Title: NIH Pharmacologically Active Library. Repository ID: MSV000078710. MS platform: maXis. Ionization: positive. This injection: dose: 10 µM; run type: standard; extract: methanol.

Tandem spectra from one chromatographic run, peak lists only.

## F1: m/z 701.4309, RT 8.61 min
701.4308 999
640.4340 126
302.1395 100
229.1422 99
226.9500 85
645.3809 82
244.1452 79
320.1377 77
681.4495 69
416.1266 66
274.1430 65
472.2393 64
631.3444 63
158.0737 61
274.2748 61
423.1186 61
411.9795 59
474.3176 59
665.4128 58
301.2121 57
458.2022 57
476.2158 57
671.9955 57
246.1574 56
393.2472 56
453.7865 56
319.1714 54
256.9048 53

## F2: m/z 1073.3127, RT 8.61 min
355.0700 999
356.0707 364
281.0513 295
299.0631 281
429.0871 273
285.0092 265
371.1010 251
359.0287 250
341.0193 237
357.0687 232
266.9992 166
373.0977 122
360.0312 118
282.0506 115
342.0177 113
286.0107 113
431.0850 109
430.0916 107
147.0661 107
223.0636 106
225.0468 95
149.0469 92
372.1015 84
415.0362 76
358.0667 73
297.0886 72
283.0452 71
445.1186 70

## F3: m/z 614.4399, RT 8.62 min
614.4368 999
502.3087 520
612.3984 352
266.9943 218
357.0681 187
207.0280 155
308.2859 150
221.0841 147
326.9555 142
239.0863 137
303.0283 137
389.2239 134
166.0389 131
167.0601 126
293.1392 126
147.0573 124
268.9980 124
286.0067 124
356.0678 124
604.0658 124
58.9320 121
281.0581 121
391.1424 121
184.9091 118
228.9904 116
240.1047 116
257.2144 116
416.9471 116

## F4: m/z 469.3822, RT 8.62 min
107.0811 999
129.9883 981
342.1935 945
286.2625 892
467.3861 856
469.3832 803
156.1180 785
215.0831 785
226.0903 785
116.0774 767
263.2050 767
340.1642 749
368.3704 749
161.1363 731
454.3818 714
184.8848 678
466.3111 678
123.1201 660
157.1019 660
301.2950 660
367.2902 642
413.3703 642
427.3417 642
434.4186 642
286.1750 624
466.4228 624
467.4137 624
467.4507 624

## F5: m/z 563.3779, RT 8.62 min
563.3740 999
561.3933 437
155.0803 128
125.0756 125
329.2411 123
523.3977 123
121.0551 116
123.1157 114
122.1041 112
406.1829 112
339.1848 107
105.0865 102
225.0411 102
286.1817 100
525.3837 100
133.0885 95
560.5322 95
561.4524 93
298.0117 88
558.1175 88
108.0782 86
156.1653 86
268.2402 86
355.1783 86
461.1209 86
499.4754 86
158.9631 84
235.1512 84

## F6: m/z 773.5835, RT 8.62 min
219.1747 999
203.1453 512
773.5746 464
109.0716 344
220.1763 320
455.2959 316
771.4879 300
209.2677 268
314.1000 248
431.9043 248
267.0160 228
223.0660 224
177.9553 220
249.1222 212
738.3809 208
108.0823 196
664.2736 196
188.1110 192
297.0744 192
373.1608 188
453.2876 188
355.0691 184
681.4807 184
101.0576 180
550.1622 180
593.3861 180
190.1199 176
217.1341 176

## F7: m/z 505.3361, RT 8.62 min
505.3352 999
503.4336 329
465.3187 283
203.1431 169
502.3993 166
503.3294 156
233.1351 153
484.4447 153
393.0065 150
107.0832 137
236.9186 137
132.9852 133
244.1133 130
379.2911 130
501.8401 130
503.3912 130
421.2129 127
466.3755 127
260.1273 124
177.1703 120
214.1268 120
220.1742 120
404.2318 120
127.0398 117
255.1692 117
353.2417 117
368.3437 117
460.2665 117

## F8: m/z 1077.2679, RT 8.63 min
1077.2654 999
355.0697 670
357.0672 358
356.0707 301
299.0632 292
281.0522 267
285.0078 249
341.0157 232
372.1033 227
359.0299 215
371.1024 179
430.0922 156
360.0275 153
223.0628 148
431.0880 139
358.0659 138
429.0890 135
282.0520 125
225.0394 123
361.0265 115
342.0216 104
300.0645 99
268.0013 98
298.0880 98
287.0091 95
297.0880 92
266.9998 91
301.0554 91

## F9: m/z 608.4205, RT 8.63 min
608.4185 999
285.0095 146
355.0698 96
605.4238 57
149.0472 50
281.0534 50
301.0632 47
400.9884 45
606.3884 44
357.0622 41
221.0823 40
356.0754 40
401.9856 38
239.0984 37
583.5171 35
282.0470 34
167.0546 34
241.2977 34
192.2056 31
299.0615 31
485.3294 30
551.3387 29
267.0168 29
565.4088 29
226.9438 28
187.0749 28
138.1011 27
283.0198 27

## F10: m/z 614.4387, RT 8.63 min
614.4366 999
502.3234 369
241.0901 211
390.1849 206
355.0746 204
267.0001 201
221.0880 192
503.3140 178
285.0054 161
169.1435 137
240.0882 135
356.0652 130
192.0428 128
225.0618 128
344.0217 125
391.1862 125
286.0164 123
397.2154 123
147.0634 118
149.0422 118
268.9746 118
287.0020 118
129.9886 116
252.1860 116
270.0063 116
284.0172 116
300.0598 116
301.0488 116

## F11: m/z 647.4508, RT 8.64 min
608.4164 999
609.4213 784
645.4868 475
535.3300 461
591.3892 285
479.2714 279
480.2784 243
536.3351 211
423.2036 166
645.3469 164
474.3098 154
329.1605 145
610.4301 140
306.8824 138
247.9592 136
120.0825 133
213.1462 124
645.4527 117
104.1338 115
529.3595 115
209.0228 110
219.0974 110
228.0395 110
479.3586 110
604.0554 110
381.3439 108
481.2747 108
489.3056 108

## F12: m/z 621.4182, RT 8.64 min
621.4188 999
619.4241 288
340.3615 264
111.1159 174
214.9340 165
505.3725 157
618.3738 148
148.0847 142
169.9339 142
558.2580 139
544.7922 134
109.0839 131
104.0667 128
577.3203 128
618.4414 128
109.1006 125
339.3458 125
340.2667 125
112.1105 122
371.1715 122
497.2711 122
203.1060 119
237.1053 119
239.0856 119
108.0781 116
145.9658 116
476.3566 116
605.2104 116

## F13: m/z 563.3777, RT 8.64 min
563.3717 999
561.3966 401
95.0899 213
523.4871 207
189.9167 163
137.9889 160
521.3172 160
215.0624 151
206.1467 142
516.3259 139
463.4183 136
403.3355 133
418.6878 133
521.3944 133
518.3676 130
331.1793 126
418.3010 123
429.5081 123
450.9287 123
528.5721 123
111.1138 120
223.0687 120
484.9174 120
522.3810 117
523.4142 117
165.0938 114
180.8636 111
276.1301 111

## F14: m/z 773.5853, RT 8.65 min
219.1751 999
773.5817 659
225.0432 257
359.0300 210
305.1839 173
223.0836 156
203.1478 154
220.1783 149
509.3467 149
771.4779 149
216.9990 142
360.0216 134
150.1237 132
186.2211 132
188.1190 130
53.9289 125
186.1288 125
432.3382 120
163.1127 115
184.1168 115
226.9512 115
323.1730 112
615.3634 112
769.8267 112
727.5013 110
772.0150 110
258.1310 107
266.9994 107

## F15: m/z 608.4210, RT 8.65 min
608.4184 999
355.0678 58
299.0630 42
267.0036 39
400.9784 28
281.0526 25
225.0420 24
268.9832 23
282.0447 23
285.0127 21
605.4301 21
419.0018 21
147.0633 20
300.0618 20
149.0488 18
221.0867 18
606.8767 18
268.9930 18
356.0685 16
415.0346 15
605.3948 15
222.0819 15
133.1044 14
239.0955 14
327.9671 13
409.3412 13
283.0440 13
285.8851 12

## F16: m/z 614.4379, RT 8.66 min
614.4402 999
502.3214 303
355.0712 182
282.0617 180
372.1690 161
267.0007 146
300.0620 144
358.0732 144
611.4201 144
283.0433 142
149.0475 140
244.9720 140
402.9790 140
269.0010 135
390.1868 135
224.0805 133
287.0102 133
465.3697 121
285.0153 114
124.0781 112
241.0948 112
165.0784 110
403.9592 110
129.9976 108
135.0055 104
291.1929 99
357.0645 99
240.9577 97

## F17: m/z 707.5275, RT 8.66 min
122.0974 999
474.3158 368
530.3749 353
123.0954 270
475.3137 197
106.0660 191
418.2501 162
705.4937 162
531.3757 156
107.0733 143
267.1360 133
669.4678 131
323.0799 116
705.8325 114
586.4267 112
321.8755 110
121.0200 108
124.0988 108
161.1058 108
470.4153 108
143.0803 106
282.9616 102
129.9863 98
135.0032 96
198.9775 96
123.0184 91
692.9529 91
530.4543 89

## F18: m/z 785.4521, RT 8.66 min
785.4490 999
122.0981 196
783.1857 192
782.1774 183
783.7551 132
741.1624 130
769.3296 128
758.4929 123
543.6036 121
461.2827 119
84.9661 117
215.1383 117
216.7820 117
608.4755 115
226.1738 112
654.9085 112
670.2931 112
251.1472 108
619.2896 108
204.1592 106
309.1282 106
656.3405 106
186.8980 104
67.9119 101
186.1288 101
608.4203 101
749.5138 99
586.4197 97

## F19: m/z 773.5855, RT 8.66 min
219.1741 999
773.5784 732
220.1787 359
303.1782 218
190.1206 198
355.0679 180
341.0123 168
181.8713 166
123.0935 153
511.3605 153
769.9756 141
108.0810 139
203.1911 139
641.3245 136
439.2559 134
121.0659 129
480.2696 129
252.8659 126
293.1865 126
299.0556 126
768.7340 126
192.1531 124
360.0594 124
610.4311 124
74.0596 121
771.6721 121
660.2368 119
234.1174 116

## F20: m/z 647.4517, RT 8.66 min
608.4178 999
609.4200 416
647.4469 108
610.4263 89
603.3755 53
423.1995 48
483.2358 38
603.4489 37
609.1926 37
216.1407 36
645.3613 36
621.3815 35
605.4649 34
185.0902 33
535.3197 33
424.1995 32
311.0839 31
561.0641 31
474.2607 30
619.4778 30

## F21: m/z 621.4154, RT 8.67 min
621.4225 999
619.4028 330
242.9669 199
158.9631 168
130.1565 165
456.1930 162
226.9527 159
240.9608 159
399.1136 154
370.0986 145
576.3755 137
161.1083 134
340.3555 134
480.3961 131
618.4156 131
148.9530 128
619.1163 128
455.2185 125
178.9362 120
378.3183 120
419.2336 120
475.3102 120
468.3240 117
329.2335 114
584.4020 114
136.1155 111
303.1353 108
409.1400 108

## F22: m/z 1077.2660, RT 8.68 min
1077.2645 999
355.0696 544
356.0704 421
357.0674 397
359.0278 278
281.0524 235
341.0200 208
285.0107 202
299.0622 191
430.0896 175
282.0538 164
429.0857 162
286.0126 149
223.0632 137
266.9981 135
300.0628 128
432.0955 123
371.0997 123
343.0150 122
372.1030 120
149.0448 120
361.0281 113
239.0946 108
301.0585 107
224.0692 106
342.0178 106
431.0826 105
358.0647 104

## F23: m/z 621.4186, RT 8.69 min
621.4167 999
619.3904 161
240.9589 145
409.1471 139
511.2549 123
139.0736 117
311.2901 111
167.0252 109
586.3287 109
322.1937 105
485.3737 105
93.0707 103
219.1417 101
119.0489 95
510.1987 95
251.0497 93
306.9349 93
475.2846 93
140.0823 91
363.1822 91
419.2381 91
511.3969 91
178.1173 89
618.3795 89
343.0778 85
203.1828 83
208.9510 81
345.0712 81

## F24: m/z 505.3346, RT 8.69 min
505.3316 999
503.3205 465
503.4242 400
465.3239 381
186.1018 274
354.2224 265
227.0189 251
93.0746 242
391.2014 242
179.1174 218
341.6598 214
461.2576 214
107.0852 209
186.9091 209
335.2048 205
454.4523 205
470.3985 205
188.0127 200
305.1801 200
387.2278 195
122.0601 190
211.0883 190
232.2092 190
370.1449 190
295.8441 186
447.2133 186
105.9616 181
203.1771 181

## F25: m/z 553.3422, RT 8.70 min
497.2779 999
441.2170 175
498.2855 153
499.2889 97
442.2138 79
550.6343 61
551.3403 43
551.6290 43
497.9864 39
551.8206 39
385.1508 38
316.1986 37
171.0619 36
515.2670 36
235.0474 36
115.9659 35
403.9397 33
448.6708 33
157.0869 31
313.1694 31
550.5310 30

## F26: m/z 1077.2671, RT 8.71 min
1077.2626 999
355.0714 579
356.0704 331
281.0511 292
357.0669 292
341.0185 267
299.0603 240
266.9994 207
282.0528 200
359.0285 198
285.0096 188
371.0992 160
361.0285 138
287.0111 120
360.0294 116
342.0201 112
429.0900 111
431.0891 111
373.0952 110
300.0627 108
343.0154 107
283.0483 106
430.0904 95
221.0835 92
372.1017 90
147.0661 89
223.0658 89
432.0918 88

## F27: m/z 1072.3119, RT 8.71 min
355.0702 999
299.0613 303
429.0892 291
359.0299 288
356.0710 280
371.1010 264
285.0106 214
281.0508 189
341.0192 189
357.0699 166
223.0653 151
266.9979 133
268.0007 127
445.1212 115
372.0997 114
342.0195 106
360.0313 102
430.0925 99
343.0136 93
225.0457 92
282.0525 90
431.0856 86
149.0443 85
147.0667 83
239.0982 81
373.0985 73
297.0841 67
207.0343 62

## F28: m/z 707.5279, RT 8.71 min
122.0981 999
123.0968 221
474.3135 183
418.2518 158
530.3740 140
282.1599 118
185.1175 86
306.1156 85
586.4419 84
475.3058 82
124.0879 77
419.2691 67
362.2009 56
608.4114 54
106.0661 51
50.0731 48
53.0005 46
341.0972 45
100.0676 44
609.4023 44
538.3809 43
395.6663 42
432.3179 42
76.1050 42
193.0925 42
229.1049 42
705.4669 42
107.0767 41

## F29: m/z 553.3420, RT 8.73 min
497.2815 999
551.4196 574
551.3624 434
441.2257 362
498.2817 316
549.3221 285
305.2044 262
298.3450 258
141.0592 253
292.2266 249
243.2092 244
328.2667 240
365.1610 240
218.2029 230
225.0468 226
515.4059 221
223.1046 212
550.6242 212
161.1337 208
386.1359 203
514.4152 203
197.9823 199
414.3987 199
224.0599 194
355.1595 194
387.7685 194
253.1923 190
466.2379 190

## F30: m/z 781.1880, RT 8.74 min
781.1836 999
355.0572 223
361.0175 197
149.0552 193
779.5183 168
299.0549 159
779.5044 159
358.0594 151
224.0658 136
122.0909 131
223.0626 125
121.0814 117
209.0403 117
584.7202 117
160.2003 115
300.0698 115
211.0507 112
281.0602 112
326.1534 112
344.0294 112
474.2995 112
568.0256 112
750.8502 112
86.0650 110
693.9854 108
316.1251 106
207.0394 104
779.3215 104

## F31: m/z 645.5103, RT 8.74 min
608.4193 999
609.4152 242
537.3976 143
538.3994 116
541.3513 114
608.3533 114
173.1298 107
381.3443 107
608.6923 107
130.1612 105
643.4135 105
241.0445 97
642.4311 95
598.4730 93
512.3904 92
632.4050 88
199.1041 86
391.3235 84
514.2933 84
531.3538 84
523.4056 82
184.0197 80
153.0250 78
363.1851 78
603.3914 78
620.9407 78
122.0118 76
523.8701 76

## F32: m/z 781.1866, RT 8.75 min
781.1887 999
779.5053 262
266.9986 205
361.0195 190
355.0642 177
359.0299 160
341.0141 155
299.0646 151
223.0658 146
149.0430 142
265.9644 142
537.3993 129
634.1827 129
693.9919 122
281.0537 120
779.0323 120
269.9888 116
285.0143 116
344.0159 114
207.0310 111
283.0337 109
271.1851 105
283.0539 105
498.2705 103
225.0417 98
301.0662 98
357.0680 98
340.9280 96

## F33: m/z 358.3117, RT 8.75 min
358.3106 999
342.2793 395
343.2827 170
245.1788 97
216.1292 73
174.0877 71
344.2838 64
230.1565 52
221.1527 49
342.3848 46
131.8766 46
223.0986 42
276.2394 42
148.1114 40
314.2444 40
356.0751 39
231.1575 38
232.1603 38
173.1009 37
288.7935 37
302.2454 37
147.1031 37
186.1343 37
246.1778 37
138.0334 36
236.1288 35
254.1495 35
158.0637 34

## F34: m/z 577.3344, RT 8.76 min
240.9601 999
242.9567 583
409.1473 500
577.3391 255
188.9462 237
537.3456 234
533.3857 223
575.4039 200
537.4083 163
545.8522 150
198.9413 147
168.9363 145
177.0855 145
170.9400 137
129.0645 134
315.1836 134
361.0422 134
394.7245 134
139.0782 126
411.1526 126
446.4055 126
261.0685 124
266.9898 121
297.8432 121
385.2055 121
108.0947 118
392.2136 118
224.9455 116

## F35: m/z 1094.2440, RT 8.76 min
992.1880 999
537.3787 881
47.9937 823
623.4625 823
542.1108 803
899.0773 803
411.1274 784
541.1101 784
129.9887 764
834.5669 764
539.3881 744
488.4126 725
503.3078 725
578.4276 666
585.5577 666
737.1425 666
877.2618 666
581.4808 627
595.5743 627
608.4171 627
656.1371 627
1092.7196 627
578.4611 607
226.9559 587
538.3915 587
1091.2509 587
435.2401 548
805.5407 548

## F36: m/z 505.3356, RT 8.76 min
505.3315 999
503.4232 482
119.0836 205
351.2729 201
502.3454 201
145.0991 198
221.1675 194
271.2146 194
243.1254 186
503.4731 186
284.3160 182
141.0899 179
198.1251 175
193.2114 163
236.2511 163
329.1904 163
155.0876 160
184.1169 160
393.2470 160
502.1520 160
147.0982 156
185.1202 156
239.1632 156
427.3539 156
121.1055 152
503.2964 152
329.2248 148
368.2365 148

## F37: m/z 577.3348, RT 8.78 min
240.9607 999
242.9588 643
409.1385 388
577.3304 231
411.1441 229
222.9493 214
537.4015 203
168.9398 172
575.3771 159
537.3408 144
574.3839 142
575.4258 135
186.9509 133
535.4122 133
241.9536 118
344.0698 118
170.9467 116
352.2097 113
507.4822 113
540.8370 113
493.3512 111
234.1023 107
296.3234 105
162.9629 100
109.1047 98
224.0687 98
196.9530 94
197.1066 94

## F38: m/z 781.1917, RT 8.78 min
781.1879 999
117.0946 423
778.5735 323
223.0658 297
267.1589 275
356.0684 266
438.2896 262
779.5148 222
122.0948 218
539.3292 214
679.4916 214
119.1379 209
267.1296 209
262.0502 201
777.4996 201
207.0392 196
263.2113 196
273.0827 192
282.0518 192
608.4513 192
345.1634 188
691.9371 183
204.1427 179
300.0634 179
714.5844 175
779.0710 175
243.1470 170
418.2401 170

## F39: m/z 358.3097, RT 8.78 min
358.3085 999
173.1220 327
342.2747 287
145.0991 270
229.1107 253
212.1015 247
236.1287 247
343.1770 247
143.0613 235
231.1971 235
66.9427 230
123.1222 230
286.2084 230
230.1482 224
314.1950 224
113.9641 218
173.0825 218
232.1635 218
328.2567 218
312.1662 212
339.1772 212
327.1928 195
343.2805 184
340.1823 178
50.0012 166
272.2545 166
297.1394 166
303.2533 161

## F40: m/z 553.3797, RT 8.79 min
551.3580 999
551.4239 687
550.6216 668
313.1830 425
553.3782 307
163.0848 282
215.0975 282
426.2271 282
298.3466 272
551.6293 272
223.0836 247
160.0667 237
368.1868 237
299.3253 232
384.3153 232
218.1822 223
516.4301 223
324.2581 218
512.3315 213
361.7951 208
363.3067 208
271.1621 203
441.2202 203
179.0880 198
495.8387 198
107.0831 193
248.2476 193
343.3134 193

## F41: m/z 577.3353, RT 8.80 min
240.9586 999
409.1484 307
537.4022 206
224.9488 192
242.9598 185
410.1571 177
575.3913 175
168.9343 167
170.9353 163
186.9501 163
222.9492 140
575.4265 130
487.4001 109
137.1159 107
185.1256 105
295.1884 103
196.9521 97
267.2338 93
539.4383 93
124.9376 91
175.0520 91
187.9526 87
243.9615 86
566.4659 86
542.3378 82
546.3731 82
567.3235 82
120.0782 80

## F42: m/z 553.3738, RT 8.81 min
550.6222 999
551.4152 441
497.2781 368
296.3333 343
109.1006 337
313.1853 337
137.1392 306
551.6339 306
550.5525 300
121.9502 288
287.2937 288
551.5164 288
203.0664 282
442.3819 282
289.1487 276
176.1517 270
185.1472 270
344.2434 270
550.3066 270
159.1138 257
431.3541 257
551.3712 257
174.1473 245
307.2347 245
362.1246 245
535.4123 245
511.3950 239
551.4854 239

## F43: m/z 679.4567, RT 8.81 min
679.4554 999
677.4486 318
537.3852 230
512.2849 196
61.8989 180
557.4967 177
501.9647 171
122.0943 168
147.0886 168
484.4268 168
495.2698 156
126.0546 152
553.9310 143
597.3145 143
676.3992 137
267.1589 134
512.1920 134
675.4614 134
324.1865 131
395.1437 131
238.1270 128
623.4326 128
165.1015 125
661.4625 125
677.5216 125
292.3081 121
454.3588 121
399.2053 118

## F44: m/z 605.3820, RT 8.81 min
537.3925 999
603.4127 476
538.3842 242
257.1631 209
602.8774 206
211.1374 202
603.4501 191
445.3674 166
551.5399 166
198.9215 162
559.3309 162
533.3443 159
564.4355 159
603.8307 159
216.1409 155
367.2327 151
134.0983 148
123.1178 144
203.0721 144
538.4423 144
368.3778 141
539.4038 141
563.4231 141
566.4611 141
603.5031 141
562.4419 137
602.4631 137
94.0680 133

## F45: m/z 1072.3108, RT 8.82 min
355.0695 999
359.0297 480
429.0899 430
299.0620 426
341.0188 401
281.0513 390
356.0687 347
371.1017 310
357.0684 303
285.0111 300
267.0003 294
223.0634 253
149.0441 244
225.0440 225
372.1020 205
360.0291 178
343.0182 166
297.0821 152
207.0319 148
415.0373 142
282.0493 133
147.0653 126
358.0718 126
300.0660 118
286.0108 110
221.0827 104
430.0880 104
342.0201 100

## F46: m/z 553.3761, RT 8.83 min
550.6243 999
551.3536 763
314.1915 724
298.3562 598
313.1802 535
118.1234 472
551.4221 433
98.1043 409
275.1455 401
353.2527 393
224.1104 370
229.1529 362
394.1868 354
509.3895 354
109.0840 346
135.1143 338
185.0930 330
215.1851 330
313.0710 330
172.1203 322
267.1817 322
527.3833 315
297.3178 307
225.1126 299
283.2062 299
341.3213 299
151.0787 291
289.1622 291

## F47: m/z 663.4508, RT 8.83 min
551.3262 999
663.4415 842
495.2667 755
661.4780 704
607.3890 700
552.3363 644
345.1587 603
608.3855 571
496.2674 543
401.2238 437
661.4478 424
439.1920 373
383.1415 299
157.1017 281
311.3043 276
260.1335 249
532.3862 249
236.2082 244
240.9609 244
283.1559 239
567.4562 235
379.7755 230
233.0863 226
309.0060 226
380.2022 221
440.2112 221
495.3425 221
156.0806 216

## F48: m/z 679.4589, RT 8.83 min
679.4551 999
677.4283 413
677.4620 290
569.1358 199
378.3456 189
551.3365 189
511.2559 173
159.0912 170
295.7036 170
162.0596 164
305.0930 161
535.2925 145
552.3347 145
640.9620 145
677.9568 145
446.0648 142
455.1925 142
280.6897 132
147.0644 129
479.5156 129
456.2014 126
671.0718 120
538.3835 117
235.2396 113
187.2329 110
569.3163 110
567.3177 107
607.3904 107

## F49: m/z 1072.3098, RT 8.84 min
355.0703 999
281.0515 364
429.0859 332
371.1010 312
359.0304 304
356.0694 303
285.0104 283
341.0191 258
299.0630 256
357.0667 227
267.0009 194
223.0654 169
372.0971 134
282.0528 124
430.0921 123
360.0262 119
149.0443 110
300.0637 107
361.0269 107
147.0663 102
221.0832 97
373.0876 86
415.0348 82
342.0186 77
167.0593 64
267.9943 61
225.0436 59
287.0078 59

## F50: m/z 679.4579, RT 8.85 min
679.4560 999
677.4534 449
566.3474 286
511.2564 256
537.4061 249
608.3938 245
567.3137 238
455.1925 227
431.7634 219
431.2631 212
148.1089 208
583.4789 189
150.1286 186
192.1670 175
556.4868 175
609.3992 171
121.0901 167
285.1488 167
383.0873 167
151.1472 163
235.1358 163
458.3383 163
475.3105 163
554.3385 163
122.0579 160
151.1203 160
677.1177 160
393.2351 156

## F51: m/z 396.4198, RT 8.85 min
396.4185 999
284.2913 193
130.1622 176
340.3568 126
394.3568 116
131.1622 104
393.2114 91
224.1491 83
262.1436 82
329.8370 79
264.1518 77
202.1259 75
316.3047 75
45.0696 74
322.0364 72
266.1677 69
394.1591 69
158.1512 66
240.1275 66
384.3309 66
254.1209 64
251.0748 63
262.2403 63
232.1878 61
246.1730 61
270.2191 60
283.9939 58
318.8584 58
